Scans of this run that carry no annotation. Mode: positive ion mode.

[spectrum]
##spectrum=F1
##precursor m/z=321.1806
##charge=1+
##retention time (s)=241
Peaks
    83.086 [47]
    108.081 [208]
    126.091 [268]
    134.096 [18]
    136.075 [57]
    150.091 [473]
    168.102 [999]
    178.086 [549]
    196.097 [380]
    233.164 [55]
    261.160 [52]
    275.175 [638]
    285.159 [47]
    293.185 [258]
    303.170 [935]
    304.117 [23]
    321.180 [621]

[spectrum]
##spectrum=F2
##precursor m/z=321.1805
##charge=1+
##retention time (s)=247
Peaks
    83.086 [55]
    86.097 [17]
    108.081 [199]
    120.081 [38]
    126.091 [276]
    136.075 [76]
    150.091 [494]
    166.086 [33]
    168.102 [999]
    178.086 [567]
    196.097 [441]
    215.127 [77]
    233.165 [47]
    261.160 [57]
    275.148 [20]
    275.175 [584]
    285.158 [38]
    293.185 [255]
    303.170 [979]
    303.229 [30]
    304.117 [41]
    321.180 [624]

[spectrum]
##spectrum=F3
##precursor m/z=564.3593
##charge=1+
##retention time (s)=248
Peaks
    86.097 [37]
    87.045 [91]
    89.060 [999]
    107.071 [27]
    129.102 [12]
    131.070 [73]
    133.086 [987]
    175.096 [56]
    177.112 [419]
    221.138 [98]
    239.149 [24]
    265.165 [22]
    283.175 [48]
    309.192 [27]
    327.202 [52]
    353.218 [27]
    371.228 [12]
    459.282 [34]
    503.302 [46]
    547.332 [704]
    564.361 [354]

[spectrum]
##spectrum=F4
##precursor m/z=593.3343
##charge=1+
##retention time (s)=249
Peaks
    89.060 [25]
    103.039 [9]
    133.086 [14]
    177.111 [6]
    271.144 [6]
    285.160 [7]
    301.155 [7]
    325.155 [8]
    343.165 [188]
    344.173 [473]
    345.172 [11]
    468.249 [149]
    469.257 [88]
    593.331 [999]

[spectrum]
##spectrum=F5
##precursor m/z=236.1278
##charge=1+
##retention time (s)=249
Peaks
    91.055 [605]
    104.071 [22]
    118.086 [999]
    120.081 [238]
    166.086 [201]
    190.122 [719]
    218.117 [65]
    236.128 [111]

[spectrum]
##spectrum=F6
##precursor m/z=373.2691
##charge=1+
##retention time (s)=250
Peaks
    81.070 [12]
    86.097 [56]
    89.060 [26]
    95.086 [14]
    99.080 [22]
    105.070 [10]
    132.102 [22]
    133.086 [11]
    133.101 [12]
    137.060 [28]
    159.116 [23]
    199.147 [13]
    219.065 [10]
    293.211 [55]
    313.106 [75]
    319.235 [12]
    337.249 [25]
    355.074 [10]
    355.116 [233]
    355.262 [541]
    356.185 [23]
    373.269 [999]

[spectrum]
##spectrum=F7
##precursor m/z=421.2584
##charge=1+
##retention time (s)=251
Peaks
    84.081 [43]
    86.097 [177]
    89.060 [132]
    107.049 [56]
    133.086 [134]
    177.112 [42]
    195.117 [49]
    197.132 [54]
    296.146 [53]
    321.221 [293]
    331.203 [49]
    339.231 [546]
    349.216 [287]
    357.240 [47]
    363.162 [111]
    367.226 [999]
    375.253 [48]
    385.237 [914]
    403.197 [54]
    403.247 [931]
    403.287 [54]
    421.256 [326]

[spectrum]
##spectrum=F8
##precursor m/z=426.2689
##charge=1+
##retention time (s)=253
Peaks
    89.060 [25]
    125.096 [13]
    133.086 [22]
    215.128 [999]
    239.149 [17]
    259.154 [92]
    303.180 [71]
    347.206 [27]
    382.211 [21]
    391.232 [304]
    409.242 [113]
    426.270 [21]

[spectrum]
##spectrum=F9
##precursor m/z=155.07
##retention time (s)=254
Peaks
    79.055 [14]
    81.034 [30]
    81.071 [18]
    90.948 [38]
    95.050 [999]
    95.086 [38]
    96.057 [37]
    97.065 [93]
    99.044 [12]
    109.101 [31]
    112.052 [34]
    113.964 [252]
    123.044 [47]
    124.052 [11]
    125.060 [145]
    127.075 [223]
    131.974 [110]
    137.096 [15]
    140.047 [13]
    155.070 [290]

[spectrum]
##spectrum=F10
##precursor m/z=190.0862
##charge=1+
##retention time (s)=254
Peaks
    130.065 [999]
    144.044 [14]
    172.075 [242]
    190.086 [194]

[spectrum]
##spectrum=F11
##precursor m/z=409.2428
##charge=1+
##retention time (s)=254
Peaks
    86.098 [42]
    89.061 [49]
    121.029 [24]
    125.097 [19]
    132.103 [29]
    133.086 [35]
    147.076 [13]
    177.113 [12]
    215.128 [999]
    246.123 [21]
    259.153 [105]
    284.138 [11]
    289.155 [35]
    303.180 [70]
    347.203 [25]
    356.118 [23]
    373.197 [19]
    374.130 [10]
    391.226 [100]

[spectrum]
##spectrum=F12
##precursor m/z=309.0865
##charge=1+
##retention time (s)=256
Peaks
    86.097 [6]
    126.091 [7]
    206.084 [6]
    263.081 [214]
    273.185 [12]
    281.092 [211]
    291.171 [10]
    291.195 [10]
    309.087 [999]

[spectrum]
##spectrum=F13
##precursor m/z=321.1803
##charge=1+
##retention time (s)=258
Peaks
    84.081 [79]
    86.097 [120]
    95.050 [92]
    95.086 [39]
    108.081 [228]
    126.091 [308]
    136.075 [42]
    150.091 [460]
    168.102 [999]
    178.086 [541]
    184.141 [116]
    196.097 [474]
    261.159 [40]
    275.175 [585]
    285.123 [56]
    285.220 [40]
    293.186 [200]
    303.133 [186]
    303.170 [872]
    303.230 [95]
    304.120 [41]
    321.178 [643]

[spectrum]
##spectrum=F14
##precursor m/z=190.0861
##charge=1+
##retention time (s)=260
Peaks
    103.055 [35]
    130.065 [999]
    131.049 [463]
    144.044 [636]
    149.023 [77]
    149.059 [130]
    166.981 [15]
    172.040 [47]
    172.075 [236]
    190.086 [220]

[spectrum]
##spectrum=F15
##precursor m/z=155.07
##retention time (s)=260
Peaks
    79.055 [17]
    81.034 [27]
    81.070 [13]
    90.948 [46]
    95.050 [999]
    95.086 [14]
    96.057 [33]
    97.065 [98]
    99.044 [11]
    109.102 [28]
    112.052 [35]
    113.964 [224]
    123.044 [44]
    124.051 [13]
    125.060 [140]
    127.075 [223]
    131.974 [107]
    140.047 [11]
    149.961 [11]
    155.070 [305]

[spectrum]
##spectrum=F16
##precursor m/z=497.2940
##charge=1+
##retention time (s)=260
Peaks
    86.097 [13]
    87.045 [15]
    89.060 [118]
    97.102 [14]
    125.096 [25]
    133.086 [99]
    177.112 [29]
    197.117 [17]
    215.128 [999]
    259.154 [157]
    303.180 [165]
    347.206 [71]
    391.231 [37]
    435.258 [18]
    479.284 [146]

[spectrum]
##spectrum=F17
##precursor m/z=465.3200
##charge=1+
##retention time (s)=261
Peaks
    81.070 [152]
    87.044 [149]
    89.060 [999]
    102.068 [215]
    124.081 [185]
    133.086 [866]
    152.056 [254]
    177.112 [477]
    221.137 [187]
    269.189 [171]
    271.204 [161]
    285.185 [90]
    335.234 [141]
    353.246 [159]
    375.269 [272]
    389.270 [263]
    393.277 [483]
    407.186 [219]
    411.290 [709]
    417.297 [151]
    429.301 [882]
    447.311 [940]

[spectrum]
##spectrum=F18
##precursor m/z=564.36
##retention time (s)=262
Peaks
    86.097 [30]
    87.045 [89]
    89.060 [999]
    131.070 [72]
    133.086 [909]
    175.096 [35]
    177.112 [421]
    221.138 [84]
    236.107 [34]
    283.175 [64]
    327.200 [33]
    371.225 [17]
    459.277 [16]
    503.302 [45]
    547.332 [627]

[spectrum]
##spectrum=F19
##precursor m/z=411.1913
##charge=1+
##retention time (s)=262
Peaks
    86.097 [10]
    107.049 [35]
    120.081 [11]
    121.029 [13]
    129.091 [11]
    166.086 [17]
    242.117 [12]
    244.121 [15]
    245.128 [63]
    259.143 [12]
    286.131 [46]
    287.139 [583]
    304.141 [57]
    305.149 [999]
    393.275 [21]
    411.189 [33]

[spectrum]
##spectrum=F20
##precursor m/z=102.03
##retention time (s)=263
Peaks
    79.018 [999]
    84.045 [15]
    85.029 [11]
    88.024 [637]
    97.008 [12]
    97.029 [35]

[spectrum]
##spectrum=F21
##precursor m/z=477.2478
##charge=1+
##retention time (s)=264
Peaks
    89.060 [65]
    95.049 [172]
    133.086 [42]
    251.143 [33]
    293.190 [49]
    307.206 [38]
    321.185 [75]
    335.200 [86]
    337.180 [68]
    339.195 [83]
    353.210 [140]
    355.190 [52]
    363.195 [165]
    377.211 [43]
    381.205 [493]
    399.216 [999]
    405.206 [97]
    423.216 [115]
    441.226 [136]
    459.236 [157]
    460.283 [42]
    477.247 [422]

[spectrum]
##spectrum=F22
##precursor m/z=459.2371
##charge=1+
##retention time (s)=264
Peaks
    89.060 [73]
    95.050 [138]
    133.086 [76]
    177.112 [36]
    279.174 [20]
    293.190 [32]
    321.185 [45]
    323.163 [18]
    335.200 [35]
    337.180 [71]
    339.195 [293]
    353.211 [60]
    355.190 [103]
    363.196 [74]
    377.211 [21]
    379.227 [19]
    381.206 [303]
    399.216 [999]
    405.205 [56]
    423.216 [93]
    441.226 [124]
    459.236 [464]

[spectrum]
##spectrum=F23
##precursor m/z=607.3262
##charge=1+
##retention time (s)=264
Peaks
    89.060 [7]
    133.086 [5]
    180.102 [133]
    257.128 [6]
    285.122 [6]
    301.154 [15]
    303.133 [39]
    303.170 [36]
    305.185 [5]
    315.132 [12]
    317.149 [125]
    482.227 [38]
    607.328 [999]

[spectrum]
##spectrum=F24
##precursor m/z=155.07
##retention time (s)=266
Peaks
    79.055 [16]
    81.034 [32]
    81.070 [12]
    82.042 [10]
    90.948 [30]
    95.050 [999]
    95.086 [26]
    96.057 [28]
    97.065 [95]
    109.102 [24]
    112.052 [38]
    113.964 [156]
    123.044 [37]
    125.060 [153]
    127.075 [214]
    131.974 [72]
    137.096 [11]
    140.047 [11]
    149.961 [10]
    155.070 [302]

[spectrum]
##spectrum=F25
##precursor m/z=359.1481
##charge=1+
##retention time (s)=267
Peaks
    86.097 [62]
    103.040 [20]
    124.076 [27]
    126.092 [25]
    137.060 [29]
    151.075 [122]
    161.059 [42]
    175.076 [25]
    200.139 [27]
    203.070 [138]
    267.103 [53]
    277.182 [20]
    281.118 [19]
    299.128 [509]
    299.163 [20]
    305.248 [22]
    309.113 [24]
    315.115 [28]
    323.128 [60]
    341.138 [999]
    342.183 [24]
    359.153 [75]

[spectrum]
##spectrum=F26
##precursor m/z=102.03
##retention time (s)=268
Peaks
    79.018 [999]
    84.045 [35]
    88.024 [664]
    91.001 [11]
    97.029 [34]

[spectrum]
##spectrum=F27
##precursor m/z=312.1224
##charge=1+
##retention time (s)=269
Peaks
    107.049 [915]
    118.065 [23]
    130.065 [38]
    146.060 [20]
    160.076 [169]
    188.070 [178]
    206.081 [999]
    312.122 [280]

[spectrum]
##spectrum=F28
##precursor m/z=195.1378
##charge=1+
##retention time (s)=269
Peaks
    79.055 [61]
    81.070 [125]
    85.065 [60]
    89.060 [131]
    91.055 [57]
    93.070 [202]
    95.086 [96]
    107.086 [177]
    109.101 [74]
    111.081 [110]
    119.086 [176]
    121.101 [575]
    131.085 [51]
    133.101 [57]
    135.081 [61]
    135.117 [276]
    137.096 [675]
    149.132 [254]
    159.117 [164]
    165.127 [102]
    177.127 [503]
    195.138 [999]

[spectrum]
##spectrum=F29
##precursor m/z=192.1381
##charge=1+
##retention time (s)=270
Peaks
    88.076 [12]
    105.070 [752]
    122.097 [999]
    192.138 [460]

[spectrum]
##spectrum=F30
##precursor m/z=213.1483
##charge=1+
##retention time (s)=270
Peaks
    79.055 [82]
    81.070 [117]
    83.086 [120]
    85.102 [225]
    93.070 [193]
    95.086 [150]
    99.081 [212]
    107.086 [199]
    109.101 [173]
    111.081 [140]
    113.096 [365]
    119.086 [126]
    121.101 [549]
    135.117 [222]
    137.096 [743]
    149.132 [685]
    153.127 [434]
    159.117 [110]
    167.143 [222]
    177.127 [643]
    195.138 [999]
    213.147 [516]

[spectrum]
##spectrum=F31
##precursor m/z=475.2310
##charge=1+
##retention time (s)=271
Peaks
    95.050 [217]
    135.117 [64]
    173.097 [79]
    185.096 [197]
    187.112 [72]
    199.112 [128]
    245.117 [249]
    283.131 [61]
    323.198 [68]
    333.185 [92]
    337.178 [70]
    351.195 [283]
    361.179 [74]
    369.205 [223]
    379.191 [223]
    397.201 [684]
    415.211 [148]
    421.199 [103]
    439.210 [142]
    457.220 [196]
    458.224 [77]
    475.231 [999]

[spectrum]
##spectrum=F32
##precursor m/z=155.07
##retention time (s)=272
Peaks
    79.055 [17]
    81.034 [34]
    81.070 [13]
    82.042 [11]
    90.948 [36]
    95.050 [999]
    95.086 [20]
    96.057 [32]
    97.065 [104]
    109.101 [22]
    111.045 [14]
    112.052 [33]
    113.964 [175]
    123.044 [45]
    125.060 [140]
    127.075 [243]
    131.974 [86]
    140.046 [17]
    155.070 [345]

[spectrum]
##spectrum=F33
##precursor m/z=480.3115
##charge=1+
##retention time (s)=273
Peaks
    86.095 [24]
    89.059 [39]
    104.106 [620]
    133.084 [24]
    177.111 [10]
    184.073 [148]
    382.346 [999]
    400.358 [32]
    427.287 [12]
    445.294 [19]
    462.290 [11]
    480.313 [425]

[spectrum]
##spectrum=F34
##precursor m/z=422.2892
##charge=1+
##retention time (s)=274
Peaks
    145.101 [33]
    155.107 [13]
    161.132 [17]
    173.117 [49]
    175.112 [13]
    195.138 [27]
    209.132 [15]
    213.148 [27]
    229.161 [21]
    243.138 [12]
    277.216 [31]
    293.188 [13]
    295.227 [21]
    305.225 [22]
    323.236 [185]
    333.221 [61]
    341.247 [176]
    351.231 [185]
    362.182 [22]
    369.242 [303]
    387.252 [999]
    405.264 [507]

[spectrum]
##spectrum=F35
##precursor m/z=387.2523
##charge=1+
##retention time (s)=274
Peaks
    145.101 [289]
    147.117 [74]
    159.117 [64]
    161.132 [90]
    175.112 [57]
    195.117 [63]
    197.132 [83]
    199.148 [74]
    209.132 [94]
    211.149 [65]
    223.148 [53]
    243.138 [126]
    293.190 [85]
    305.226 [200]
    323.236 [817]
    333.221 [234]
    341.247 [764]
    351.086 [117]
    351.231 [626]
    369.096 [115]
    369.242 [831]
    387.252 [999]

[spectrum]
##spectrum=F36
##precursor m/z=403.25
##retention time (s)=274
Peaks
    95.086 [23]
    107.086 [19]
    121.075 [42]
    145.101 [42]
    173.096 [20]
    185.132 [24]
    197.132 [26]
    199.148 [17]
    215.126 [24]
    225.127 [21]
    227.143 [31]
    231.137 [17]
    291.175 [19]
    303.210 [34]
    309.184 [41]
    321.221 [183]
    331.205 [58]
    339.231 [999]
    349.215 [178]
    367.226 [408]
    385.237 [637]
    403.248 [72]

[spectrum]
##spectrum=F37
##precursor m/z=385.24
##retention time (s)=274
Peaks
    95.084 [29]
    107.084 [32]
    109.101 [20]
    145.101 [52]
    173.096 [19]
    185.132 [29]
    197.132 [29]
    201.164 [22]
    211.148 [23]
    225.128 [20]
    227.143 [23]
    231.137 [19]
    245.154 [24]
    263.178 [20]
    303.210 [34]
    309.184 [49]
    321.221 [205]
    331.205 [57]
    339.231 [999]
    349.216 [181]
    367.226 [316]
    385.237 [285]

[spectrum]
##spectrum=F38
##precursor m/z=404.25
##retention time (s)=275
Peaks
    89.060 [19]
    95.086 [23]
    107.086 [18]
    121.075 [16]
    145.101 [27]
    146.104 [20]
    198.135 [16]
    228.146 [20]
    280.096 [24]
    292.177 [19]
    304.213 [28]
    308.208 [14]
    310.188 [44]
    322.224 [183]
    322.273 [120]
    332.209 [69]
    339.231 [53]
    340.235 [999]
    350.219 [197]
    368.230 [410]
    386.240 [656]
    404.249 [83]

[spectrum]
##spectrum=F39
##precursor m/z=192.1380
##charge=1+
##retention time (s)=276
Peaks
    105.070 [768]
    122.097 [999]
    192.138 [435]

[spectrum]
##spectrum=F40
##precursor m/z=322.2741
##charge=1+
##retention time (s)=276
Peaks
    79.055 [36]
    81.070 [75]
    93.070 [45]
    95.086 [99]
    107.086 [22]
    109.101 [60]
    121.101 [80]
    123.117 [24]
    131.086 [20]
    135.117 [64]
    149.132 [22]
    159.116 [19]
    163.148 [39]
    172.133 [21]
    173.132 [21]
    177.163 [69]
    186.148 [22]
    243.211 [131]
    261.221 [152]
    304.263 [76]
    305.246 [65]
    322.274 [999]

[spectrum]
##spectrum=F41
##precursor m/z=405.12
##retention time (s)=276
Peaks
    145.101 [39]
    159.117 [10]
    161.132 [15]
    209.132 [14]
    229.159 [23]
    243.138 [19]
    293.189 [17]
    305.226 [32]
    311.201 [20]
    323.236 [186]
    323.276 [12]
    333.221 [60]
    339.232 [11]
    341.246 [179]
    351.231 [198]
    357.060 [23]
    369.242 [356]
    375.070 [222]
    387.252 [418]
    389.087 [22]
    390.094 [124]
    405.117 [999]

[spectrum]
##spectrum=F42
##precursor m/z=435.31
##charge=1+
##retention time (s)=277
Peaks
    89.061 [45]
    95.086 [72]
    98.985 [39]
    109.102 [39]
    113.096 [85]
    144.045 [37]
    161.133 [105]
    229.158 [66]
    237.164 [68]
    239.180 [35]
    251.180 [34]
    255.174 [108]
    257.189 [61]
    269.188 [57]
    273.184 [76]
    321.258 [34]
    345.257 [87]
    363.268 [337]
    381.278 [583]
    399.289 [999]
    417.299 [466]
    435.316 [175]

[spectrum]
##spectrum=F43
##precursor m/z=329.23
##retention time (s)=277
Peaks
    81.070 [34]
    95.086 [36]
    109.102 [34]
    121.101 [41]
    147.117 [26]
    153.091 [56]
    167.107 [42]
    173.132 [29]
    239.178 [33]
    247.206 [30]
    257.190 [78]
    265.216 [77]
    268.072 [156]
    275.200 [468]
    283.060 [54]
    285.076 [79]
    293.211 [999]
    296.068 [62]
    299.054 [124]
    311.221 [394]
    313.070 [39]
    314.078 [190]

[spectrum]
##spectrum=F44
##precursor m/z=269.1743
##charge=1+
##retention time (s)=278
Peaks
    79.055 [82]
    81.070 [233]
    91.055 [59]
    93.070 [212]
    95.086 [103]
    97.065 [67]
    107.049 [84]
    107.086 [84]
    108.053 [61]
    111.081 [48]
    117.070 [54]
    121.101 [68]
    131.085 [69]
    133.101 [114]
    135.117 [79]
    149.132 [296]
    159.117 [342]
    161.133 [67]
    177.127 [284]
    179.143 [86]
    195.138 [125]
    269.174 [999]

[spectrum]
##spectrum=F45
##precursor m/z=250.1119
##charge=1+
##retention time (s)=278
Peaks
    86.097 [50]
    91.055 [16]
    132.102 [38]
    134.046 [12]
    182.049 [701]
    194.049 [139]
    204.138 [25]
    250.112 [999]

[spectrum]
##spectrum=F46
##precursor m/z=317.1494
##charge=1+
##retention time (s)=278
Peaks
    86.097 [29]
    141.054 [20]
    152.070 [44]
    174.091 [12]
    229.133 [610]
    235.169 [11]
    243.149 [12]
    255.149 [132]
    257.128 [330]
    261.158 [18]
    263.165 [20]
    271.144 [543]
    271.206 [11]
    281.226 [48]
    289.154 [999]
    299.138 [835]
    299.195 [17]
    299.201 [14]
    299.234 [126]
    300.130 [11]
    317.149 [690]

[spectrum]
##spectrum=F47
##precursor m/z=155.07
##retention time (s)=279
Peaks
    79.055 [16]
    81.034 [34]
    81.070 [25]
    82.042 [12]
    83.086 [10]
    90.948 [26]
    95.050 [999]
    95.086 [20]
    96.057 [29]
    97.065 [98]
    109.101 [69]
    111.044 [14]
    112.052 [41]
    113.964 [174]
    123.044 [38]
    124.052 [11]
    125.060 [142]
    127.075 [247]
    131.974 [83]
    140.046 [15]
    155.070 [349]

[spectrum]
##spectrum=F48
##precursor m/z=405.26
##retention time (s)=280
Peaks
    95.086 [27]
    123.080 [25]
    125.096 [34]
    145.101 [48]
    147.116 [31]
    159.117 [43]
    173.117 [26]
    227.143 [28]
    229.159 [32]
    243.138 [66]
    305.225 [72]
    311.199 [27]
    315.209 [28]
    323.237 [259]
    333.221 [150]
    341.247 [215]
    351.231 [575]
    369.242 [870]
    375.070 [115]
    387.252 [999]
    390.094 [59]
    405.264 [186]

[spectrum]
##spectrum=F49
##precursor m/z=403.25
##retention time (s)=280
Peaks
    86.097 [29]
    89.060 [42]
    95.086 [39]
    97.065 [33]
    109.101 [29]
    133.086 [29]
    145.101 [44]
    193.049 [62]
    197.132 [43]
    227.143 [31]
    243.138 [36]
    307.206 [30]
    309.185 [56]
    321.221 [211]
    325.216 [45]
    331.204 [102]
    339.231 [999]
    349.215 [302]
    367.226 [682]
    385.237 [848]
    386.210 [33]
    403.249 [270]

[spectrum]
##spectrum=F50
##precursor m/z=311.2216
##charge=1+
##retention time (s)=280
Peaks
    81.071 [57]
    95.086 [62]
    107.086 [41]
    109.101 [70]
    121.102 [67]
    131.086 [39]
    135.117 [52]
    139.112 [49]
    143.107 [80]
    144.110 [108]
    147.117 [52]
    153.091 [72]
    167.107 [54]
    229.195 [38]
    247.205 [69]
    257.189 [113]
    265.216 [109]
    275.166 [70]
    275.200 [551]
    293.176 [46]
    293.210 [999]
    311.223 [121]

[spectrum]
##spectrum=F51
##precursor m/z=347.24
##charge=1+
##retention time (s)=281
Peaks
    81.070 [43]
    95.086 [51]
    109.101 [48]
    121.101 [49]
    133.101 [42]
    135.117 [35]
    145.101 [22]
    147.117 [39]
    149.096 [45]
    153.091 [36]
    167.107 [45]
    177.128 [41]
    239.180 [34]
    247.205 [23]
    257.190 [67]
    265.216 [98]
    275.200 [559]
    285.194 [117]
    293.211 [999]
    303.203 [120]
    311.221 [345]
    329.213 [27]

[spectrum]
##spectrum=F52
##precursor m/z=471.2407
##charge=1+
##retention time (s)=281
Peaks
    109.102 [36]
    145.101 [57]
    147.117 [46]
    149.132 [47]
    161.132 [53]
    201.163 [59]
    213.164 [38]
    215.179 [104]
    245.154 [47]
    255.174 [44]
    257.222 [39]
    283.201 [90]
    309.257 [525]
    319.242 [82]
    337.252 [283]
    355.263 [999]
    373.273 [47]
    407.225 [479]
    427.316 [89]
    435.220 [54]
    453.230 [573]
    471.240 [53]

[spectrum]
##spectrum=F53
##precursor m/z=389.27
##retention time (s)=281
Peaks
    89.060 [53]
    95.086 [39]
    121.101 [34]
    133.086 [42]
    133.101 [30]
    145.101 [36]
    147.117 [30]
    157.101 [29]
    159.116 [40]
    199.148 [30]
    211.148 [47]
    227.144 [42]
    229.158 [77]
    245.153 [41]
    307.241 [45]
    317.226 [54]
    325.252 [91]
    335.236 [314]
    353.247 [978]
    371.258 [999]
    372.231 [67]
    389.269 [772]

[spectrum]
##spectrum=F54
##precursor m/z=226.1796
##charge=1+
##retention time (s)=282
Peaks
    81.070 [88]
    83.086 [66]
    93.070 [21]
    95.086 [71]
    97.102 [55]
    100.076 [18]
    101.060 [15]
    107.086 [77]
    110.097 [13]
    114.092 [20]
    121.101 [68]
    124.112 [39]
    126.055 [40]
    131.085 [16]
    135.116 [17]
    163.148 [206]
    173.133 [56]
    180.174 [384]
    181.158 [86]
    198.185 [100]
    208.169 [48]
    226.180 [999]

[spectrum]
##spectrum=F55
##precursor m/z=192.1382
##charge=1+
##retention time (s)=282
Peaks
    91.055 [13]
    95.050 [14]
    105.070 [839]
    107.086 [349]
    122.096 [999]
    133.065 [18]
    151.075 [334]
    192.138 [490]

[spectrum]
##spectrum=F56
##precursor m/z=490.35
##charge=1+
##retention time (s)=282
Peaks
    87.043 [9]
    89.059 [23]
    103.038 [29]
    121.063 [8]
    133.086 [26]
    161.096 [11]
    161.132 [15]
    165.089 [11]
    177.111 [11]
    178.120 [7]
    255.211 [24]
    273.221 [102]
    357.274 [7]
    383.294 [114]
    401.306 [14]
    412.320 [127]
    415.284 [8]
    430.331 [637]
    455.233 [7]
    472.345 [74]
    473.260 [28]
    490.352 [999]

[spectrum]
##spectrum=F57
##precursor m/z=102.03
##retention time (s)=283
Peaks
    79.018 [999]
    84.045 [42]
    85.029 [11]
    88.024 [749]
    97.029 [45]

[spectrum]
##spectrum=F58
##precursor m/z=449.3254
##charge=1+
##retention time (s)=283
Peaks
    81.070 [76]
    85.065 [48]
    95.086 [64]
    99.081 [83]
    109.101 [105]
    125.096 [58]
    133.101 [41]
    211.148 [35]
    251.179 [67]
    257.189 [53]
    267.174 [32]
    269.189 [79]
    287.201 [44]
    357.242 [77]
    359.275 [49]
    375.252 [33]
    377.283 [166]
    395.295 [319]
    401.303 [44]
    413.306 [567]
    431.316 [999]
    449.320 [134]

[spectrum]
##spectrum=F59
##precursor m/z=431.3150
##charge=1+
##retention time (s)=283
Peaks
    81.070 [67]
    93.070 [40]
    95.086 [78]
    107.086 [52]
    109.101 [124]
    119.086 [89]
    125.096 [65]
    127.112 [40]
    175.149 [58]
    229.159 [63]
    239.181 [41]
    251.180 [55]
    257.191 [45]
    269.190 [63]
    273.185 [43]
    275.200 [76]
    297.222 [45]
    375.254 [41]
    377.284 [191]
    395.295 [383]
    413.305 [767]
    431.318 [999]

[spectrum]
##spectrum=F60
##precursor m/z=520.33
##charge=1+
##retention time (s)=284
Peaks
    86.097 [23]
    87.045 [71]
    89.060 [999]
    116.071 [18]
    129.102 [20]
    130.086 [77]
    131.070 [51]
    132.065 [19]
    133.086 [953]
    175.096 [40]
    177.112 [386]
    221.138 [90]
    239.148 [25]
    265.163 [20]
    283.175 [43]
    309.190 [18]
    415.254 [21]
    459.278 [55]
    484.308 [57]
    502.313 [22]
    502.377 [21]
    503.305 [773]

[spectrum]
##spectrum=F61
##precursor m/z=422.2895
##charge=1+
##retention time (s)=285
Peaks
    83.050 [231]
    121.101 [57]
    123.117 [57]
    147.117 [82]
    165.127 [178]
    173.117 [111]
    179.143 [40]
    189.112 [80]
    195.138 [75]
    215.163 [54]
    225.148 [65]
    277.216 [157]
    285.169 [190]
    295.226 [92]
    305.226 [103]
    323.236 [212]
    333.221 [75]
    341.246 [66]
    351.231 [521]
    369.241 [539]
    387.252 [999]
    405.263 [421]

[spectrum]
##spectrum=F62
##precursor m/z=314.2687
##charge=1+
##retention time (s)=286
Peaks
    100.112 [34]
    114.128 [999]
    120.081 [27]
    165.055 [20]
    166.087 [17]
    182.154 [22]
    200.164 [113]
    297.152 [29]
    314.268 [260]

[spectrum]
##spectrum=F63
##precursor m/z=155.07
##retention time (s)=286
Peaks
    75.044 [11]
    79.055 [18]
    81.034 [32]
    81.070 [13]
    90.948 [20]
    95.050 [999]
    95.086 [10]
    96.057 [29]
    97.065 [95]
    109.101 [26]
    111.044 [12]
    112.052 [36]
    113.964 [152]
    123.044 [43]
    125.060 [123]
    127.075 [240]
    131.974 [74]
    140.047 [14]
    155.070 [337]

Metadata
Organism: Homo sapiens
MS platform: Q Exactive
Study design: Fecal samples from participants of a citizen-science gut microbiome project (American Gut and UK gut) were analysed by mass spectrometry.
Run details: method: Q Exactive; material: feces
Data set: AMG SeedGrant
MassIVE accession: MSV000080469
